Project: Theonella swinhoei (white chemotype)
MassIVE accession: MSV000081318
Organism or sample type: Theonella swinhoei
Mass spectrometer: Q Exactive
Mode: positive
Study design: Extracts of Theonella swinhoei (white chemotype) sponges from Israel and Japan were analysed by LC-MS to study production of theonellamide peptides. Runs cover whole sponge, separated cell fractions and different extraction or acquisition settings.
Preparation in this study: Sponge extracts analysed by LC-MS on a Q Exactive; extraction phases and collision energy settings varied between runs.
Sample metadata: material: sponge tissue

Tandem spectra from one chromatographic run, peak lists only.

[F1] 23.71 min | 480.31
strong (>30%): 104.1074 168.0782 184.0730 325.2730 339.2872
medium (5-30%): 69.0708 89.0602 95.0856 212.9281 268.9106 282.9038 326.2764 340.2905 383.4593 423.3746

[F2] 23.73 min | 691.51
strong (>30%): 549.4871 550.4904
medium (5-30%): 237.2211 551.4935
weak (<5%): 239.2367

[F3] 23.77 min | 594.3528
strong (>30%): 104.1073 146.9816
medium (5-30%): 86.0969 105.1107 240.0997 389.3046 411.2894 463.2131 492.2737 535.2781 536.2839 548.2987
weak (<5%): 184.0744

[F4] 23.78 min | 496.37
strong (>30%): 104.1073 184.0731
medium (5-30%): 185.0767 478.3287

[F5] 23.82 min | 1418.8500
strong (>30%): 1359.8876 1360.8903 1361.8938

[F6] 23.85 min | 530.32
strong (>30%): 104.1086 146.9815 471.2474
medium (5-30%): 86.0981 168.0781 184.0731 325.2730 472.2501 530.3228

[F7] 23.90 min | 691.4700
strong (>30%): 549.4873 550.4907
medium (5-30%): 109.1015 237.2208 239.2365 551.4936
weak (<5%): 135.1166

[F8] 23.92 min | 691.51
strong (>30%): 549.4874 550.4907
medium (5-30%): 237.2206 239.2369 551.4941
weak (<5%): 107.0857 109.1016 121.1013 123.1169 183.1378 223.1695

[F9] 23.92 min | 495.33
strong (>30%): 104.1072 184.0730
medium (5-30%): 478.3279

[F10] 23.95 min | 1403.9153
strong (>30%): 1403.9133
medium (5-30%): 495.3340 691.4400 735.4661 1345.8773 1346.8634
weak (<5%): 104.1074 153.1667 156.8350 292.1300 331.9214 544.0793 559.6898 673.4658 977.6188 1119.6725 1341.9189 1347.8875

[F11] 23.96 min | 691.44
strong (>30%): 549.4872 550.4905
medium (5-30%): 183.1379 239.2370 551.4935 691.4391
weak (<5%): 107.0859 109.1014 121.1014 123.0805 135.1167 223.1688 237.2209

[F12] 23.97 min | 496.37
strong (>30%): 104.1073 184.0731
medium (5-30%): 478.3285
weak (<5%): 185.0767

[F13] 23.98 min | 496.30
strong (>30%): 104.1072 184.0730
medium (5-30%): 185.0766 478.3277

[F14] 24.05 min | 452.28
strong (>30%): 311.2574
medium (5-30%): 133.0858 155.0102 280.2993 298.3100 312.2607 434.3036
weak (<5%): 89.0601 280.2629

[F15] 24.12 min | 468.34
strong (>30%): 104.1073 184.0731 327.2886 468.3468
medium (5-30%): 105.1106 328.2921
weak (<5%): 72.0814

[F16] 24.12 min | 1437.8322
strong (>30%): 723.3754
medium (5-30%): 104.1073 263.0363 295.0617 327.1254 345.0796 367.1566 385.1666 391.1561 395.1136 411.1820 433.1670 469.2210 491.2079 495.2403 617.2786 705.3676 706.3686 724.3802 741.3818 805.4199 806.4233 1013.5264 1031.5294 1359.8817 1360.8937 1361.9077 1362.8833 1376.8708
weak (<5%): 351.1261 363.0920 451.2365 952.4222 1177.6418 1377.8488

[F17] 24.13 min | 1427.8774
strong (>30%): 1359.8870 1360.8899 1361.8929
medium (5-30%): 104.1071 723.3745 724.3871 813.4738

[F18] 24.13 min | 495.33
strong (>30%): 104.1072 184.0730
medium (5-30%): 478.3283

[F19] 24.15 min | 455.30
strong (>30%): 115.0868 299.2574 313.2731
medium (5-30%): 156.0419 300.2606 314.2766

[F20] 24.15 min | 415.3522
strong (>30%): 115.0867
medium (5-30%): 70.0658 116.0708 267.1222 285.1328 379.3309 397.3436
weak (<5%): 89.0601 116.0902

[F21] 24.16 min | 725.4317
strong (>30%): 691.4380 691.9396 692.4415
medium (5-30%): 692.9409

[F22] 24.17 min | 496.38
strong (>30%): 104.1073 184.0731
medium (5-30%): 185.0765 478.3280

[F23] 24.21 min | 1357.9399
strong (>30%): 223.1688 224.1723 263.2000 264.2034 373.2726
medium (5-30%): 187.1481 191.1429 201.1642 205.1584 219.1741 227.1790 245.1896 265.2152 267.2311 268.2353 289.2153 291.1587 307.2256 319.2651 355.2622 374.2767 387.2486 405.3020 533.3625 534.3660 551.3728 552.3756 553.3800 569.3821 570.3858 583.3987 584.4016 601.4080 602.4136 603.4149 688.4299

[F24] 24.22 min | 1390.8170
strong (>30%): 295.0613 395.1145 723.3757
medium (5-30%): 104.1073 263.0363 313.1090 339.0883 345.0782 351.1245 362.0796 363.0873 367.1564 391.1572 394.1036 396.1186 397.1245 411.1812 433.1662 438.1338 450.1673 490.2034 508.2107 691.4412 705.3629 724.3815 741.3776 805.4190 806.4243 1013.5334 1031.5405 1032.5332 1359.8661 1360.8729
weak (<5%): 327.1254 409.1650 412.1178

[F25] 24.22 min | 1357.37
strong (>30%): 223.1689 224.1722 263.2001 264.2036 373.2733
medium (5-30%): 187.1479 191.1428 201.1636 205.1584 207.1378 209.1529 219.1741 227.1792 245.1896 251.2002 267.2314 268.2350 289.2155 291.1584 307.2261 319.2641 321.2418 355.2625 374.2764 387.2518 405.3041 533.3622 534.3654 551.3724 552.3759 569.3834 570.3864 583.3992 584.4027 601.4091 602.4128

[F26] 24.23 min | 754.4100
strong (>30%): 373.1799 423.2068 493.2473 691.4388 691.9401 707.4019
medium (5-30%): 183.1373 373.6797 382.1839 382.6844 400.1843 423.7053 424.2079 445.2182 477.2349 493.7500 692.4394 692.9449 707.9045 708.4090 718.3682 719.3713
weak (<5%): 365.1605 374.1801 495.3316

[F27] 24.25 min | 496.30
strong (>30%): 104.1073 184.0731
medium (5-30%): 185.0765 478.3279

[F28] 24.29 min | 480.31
strong (>30%): 325.2729
medium (5-30%): 104.1073 168.0780 184.0731 326.2764 339.2880 435.2039
weak (<5%): 76.0761

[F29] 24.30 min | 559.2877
strong (>30%): 299.2574
medium (5-30%): 184.0732 300.2609
weak (<5%): 57.0706 95.0859 104.1073

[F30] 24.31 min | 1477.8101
strong (>30%): 1359.8878 1360.8903
medium (5-30%): 1361.8909 1362.8901
weak (<5%): 104.1073
